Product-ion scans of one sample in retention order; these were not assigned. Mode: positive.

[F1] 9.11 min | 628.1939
m/z, intensità
223.0633, 43
225.0431, 33
266.9994, 12
281.0505, 17
285.0089, 40
286.0114, 21
287.0101, 11
299.0616, 42
300.0627, 15
341.0215, 11
355.0703, 100
356.0693, 39
357.0703, 22
359.0304, 31

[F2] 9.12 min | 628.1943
m/z, intensità
223.0642, 48
285.0104, 30
286.0088, 19
290.1925, 100
291.1967, 40
299.0626, 38
300.0603, 15
301.0576, 26
355.0687, 90
356.0715, 39
357.0667, 19
359.0312, 43
429.0815, 14
463.3043, 20

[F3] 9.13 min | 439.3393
m/z, intensità
201.0908, 4
211.1378, 4
218.1999, 6
231.2061, 4
257.2626, 4
269.2264, 4
329.1396, 4
337.3243, 5
338.3450, 11
399.7873, 4
401.2842, 5
437.3332, 7
437.4878, 5
439.3393, 100

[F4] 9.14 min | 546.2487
m/z, intensità
215.1459, 3
231.1741, 100
232.1773, 17
233.1854, 4
251.0491, 3
267.1384, 2
293.1678, 7
393.1986, 2
396.1428, 4
397.1490, 4
449.2646, 3
490.1860, 12
491.1849, 5
546.2471, 28

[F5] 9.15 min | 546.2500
m/z, intensità
175.1128, 10
189.1271, 5
222.1159, 5
231.1739, 100
232.1768, 26
251.0473, 7
293.1728, 15
294.1817, 6
323.1929, 6
396.1543, 6
408.3218, 5
490.1859, 22
533.3378, 11
546.2483, 41

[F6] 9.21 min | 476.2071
m/z, intensità
189.1578, 16
197.0913, 36
239.1404, 50
243.2097, 16
260.0212, 32
311.2994, 15
316.0863, 41
354.3167, 15
364.0807, 30
366.0749, 16
399.1589, 15
420.1448, 88
421.1502, 16
476.2057, 100

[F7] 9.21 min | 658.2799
m/z, intensità
217.1559, 20
295.2032, 100
296.2126, 18
364.0977, 13
364.3606, 13
387.2365, 18
404.1189, 33
405.1147, 17
413.2456, 40
452.1840, 21
517.3326, 15
554.2119, 22
577.4513, 15
658.2889, 51

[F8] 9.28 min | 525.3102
m/z, intensità
174.1366, 10
179.0739, 10
189.1560, 12
192.1423, 9
196.0372, 10
202.0167, 9
202.1208, 10
219.0845, 9
242.9911, 11
244.1343, 13
253.0603, 9
309.0770, 9
522.5059, 13
525.3141, 100

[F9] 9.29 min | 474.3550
m/z, intensità
173.1332, 4
184.0280, 5
187.0770, 4
213.1669, 4
216.0713, 4
219.0864, 5
245.2325, 4
250.1100, 6
277.2494, 4
302.1819, 4
324.3288, 5
362.2318, 54
364.2303, 4
474.3542, 100

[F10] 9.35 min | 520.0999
m/z, intensità
251.0503, 52
252.0473, 7
252.0688, 10
253.0556, 5
283.0327, 20
353.1142, 100
354.1194, 22
355.1107, 12
377.1874, 40
378.1956, 9
462.1239, 5
503.3258, 44
504.3317, 15
518.1865, 23

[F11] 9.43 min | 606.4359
m/z, intensità
217.1217, 4
217.1602, 6
235.1323, 8
258.1477, 9
276.1600, 13
281.1536, 6
295.2058, 100
322.1644, 10
336.1836, 8
356.1139, 13
434.2927, 6
435.2913, 5
443.2944, 8
554.2197, 6

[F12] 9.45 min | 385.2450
m/z, intensità
165.9789, 6
187.1446, 7
191.0832, 5
199.1587, 5
213.9413, 4
273.1211, 100
274.1194, 23
275.1235, 7
298.0359, 5
303.2610, 5
319.1583, 5
331.0338, 5
383.3177, 8
385.2504, 12

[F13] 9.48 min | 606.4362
m/z, intensità
217.1202, 39
258.1478, 91
276.1631, 62
277.1592, 20
295.2074, 100
322.1643, 57
336.1854, 59
364.1754, 26
403.3056, 23
430.3169, 36
434.2864, 45
464.3142, 22
547.2828, 32
606.4304, 32

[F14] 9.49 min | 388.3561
m/z, intensità
167.9970, 16
183.0031, 13
250.2146, 10
250.2672, 16
261.0663, 10
267.2682, 20
274.1233, 21
284.2994, 24
289.1924, 11
306.2791, 11
308.2923, 17
325.3167, 25
386.2545, 12
388.3595, 100

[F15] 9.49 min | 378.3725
m/z, intensità
177.1667, 13
178.1669, 15
187.1512, 13
196.1773, 15
199.9621, 12
209.1860, 13
259.1741, 13
261.2670, 28
281.9012, 15
296.2969, 15
312.3256, 13
359.2644, 12
376.3094, 15
378.3778, 100

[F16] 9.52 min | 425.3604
m/z, intensità
171.9846, 2
191.1411, 8
203.1408, 2
219.1703, 2
257.1315, 2
260.0193, 8
262.0121, 3
299.1653, 5
308.1326, 2
314.1877, 26
316.0795, 9
355.2247, 3
372.1434, 13
425.3602, 100

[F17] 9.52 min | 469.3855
m/z, intensità
185.1185, 5
190.9474, 6
191.0942, 6
191.1774, 7
228.1840, 7
230.9958, 5
242.0333, 6
246.0366, 6
246.9210, 6
279.8960, 13
325.3143, 6
364.3867, 5
467.2958, 5
469.3891, 100

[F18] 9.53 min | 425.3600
m/z, intensità
184.1075, 6
191.1442, 11
203.1775, 10
215.1807, 4
273.1732, 5
295.2124, 4
316.0804, 17
323.2093, 4
329.1974, 5
355.2162, 7
372.1412, 15
387.0931, 6
423.3760, 5
425.3605, 100

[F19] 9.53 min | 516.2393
m/z, intensità
209.1356, 22
223.1102, 36
237.1279, 86
238.1341, 32
251.0530, 24
279.1718, 36
291.1722, 37
293.1897, 100
294.1853, 32
300.0525, 25
349.2539, 46
412.1747, 39
513.4183, 27
516.2339, 22

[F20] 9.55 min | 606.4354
m/z, intensità
192.0674, 6
258.1512, 7
276.1595, 39
277.1637, 9
304.1544, 24
322.1651, 100
323.1676, 18
388.2834, 7
430.3232, 7
434.2888, 26
494.3094, 8
546.4153, 6
547.4116, 7
606.4294, 15

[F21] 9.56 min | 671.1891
m/z, intensità
191.1437, 5
239.0881, 2
295.2070, 2
314.0672, 3
330.0986, 5
356.1171, 7
399.2699, 3
448.1437, 5
504.2027, 100
505.2033, 30
506.1993, 12
507.1971, 2
533.4583, 3
669.4158, 2

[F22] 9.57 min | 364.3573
m/z, intensità
166.9851, 3
181.1566, 3
199.9655, 100
200.0040, 3
200.9658, 11
203.0604, 4
209.1899, 3
257.0304, 4
282.2799, 7
283.2585, 3
284.2942, 45
296.1570, 3
362.1534, 3
364.3605, 17

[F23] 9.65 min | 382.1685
m/z, intensità
164.9852, 3
165.9754, 5
166.9843, 11
167.9915, 1
168.9879, 2
191.9894, 2
199.9659, 100
200.9646, 10
201.9617, 11
227.1378, 2
253.1901, 1
299.3113, 2
310.0843, 1
321.0021, 2

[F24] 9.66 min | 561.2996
m/z, intensità
173.1328, 15
247.2032, 52
248.2048, 15
251.0475, 25
252.0524, 14
261.2222, 24
295.2091, 100
296.2066, 31
310.3036, 20
311.2147, 14
377.1905, 27
394.3130, 87
395.3252, 16
559.4191, 20

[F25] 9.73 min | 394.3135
m/z, intensità
177.1691, 23
195.1742, 10
196.1795, 9
213.1095, 10
226.2175, 14
237.1034, 9
252.2337, 9
268.2691, 8
275.2697, 13
293.2802, 23
310.3181, 16
311.3103, 27
392.2904, 11
392.3908, 100

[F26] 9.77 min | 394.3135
m/z, intensità
166.9852, 7
177.1682, 5
182.1600, 7
184.1087, 5
198.1874, 7
198.2134, 6
205.1972, 7
224.2017, 4
225.1475, 5
292.3008, 5
294.2815, 6
310.3098, 12
382.1687, 4
392.3887, 100

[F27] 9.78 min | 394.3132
m/z, intensità
167.9910, 12
209.0429, 7
209.1924, 7
219.2174, 7
226.2133, 8
252.0709, 7
254.1146, 7
262.2632, 7
270.2791, 8
293.2815, 24
310.3107, 17
311.3078, 8
392.2982, 9
392.3891, 100

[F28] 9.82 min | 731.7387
m/z, intensità
175.0427, 2
199.9660, 3
262.1682, 2
263.2408, 3
284.2951, 20
285.3024, 2
366.3734, 100
367.3743, 26
522.4583, 2
589.5151, 31
590.5228, 15
591.5214, 4
593.5367, 3
729.4340, 4

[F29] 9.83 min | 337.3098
m/z, intensità
186.1939, 8
189.1643, 6
203.1828, 5
221.2354, 5
245.2242, 5
256.2643, 100
256.7290, 2
257.2665, 15
259.2576, 3
263.2374, 13
272.8771, 5

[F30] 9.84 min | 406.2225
m/z, intensità
167.9926, 100
168.9992, 14
169.9917, 25
175.1452, 16
183.1297, 14
199.1342, 15
201.1638, 13
266.1872, 12
295.2102, 13
322.2081, 19
323.2302, 18
404.2954, 100
404.4067, 18
406.2225, 69

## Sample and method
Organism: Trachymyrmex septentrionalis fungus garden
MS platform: maXis
Method: C18 reversed phase, ESI, maXis Q-TOF
Material: fungus garden
Extract: dichloromethane/methanol
Data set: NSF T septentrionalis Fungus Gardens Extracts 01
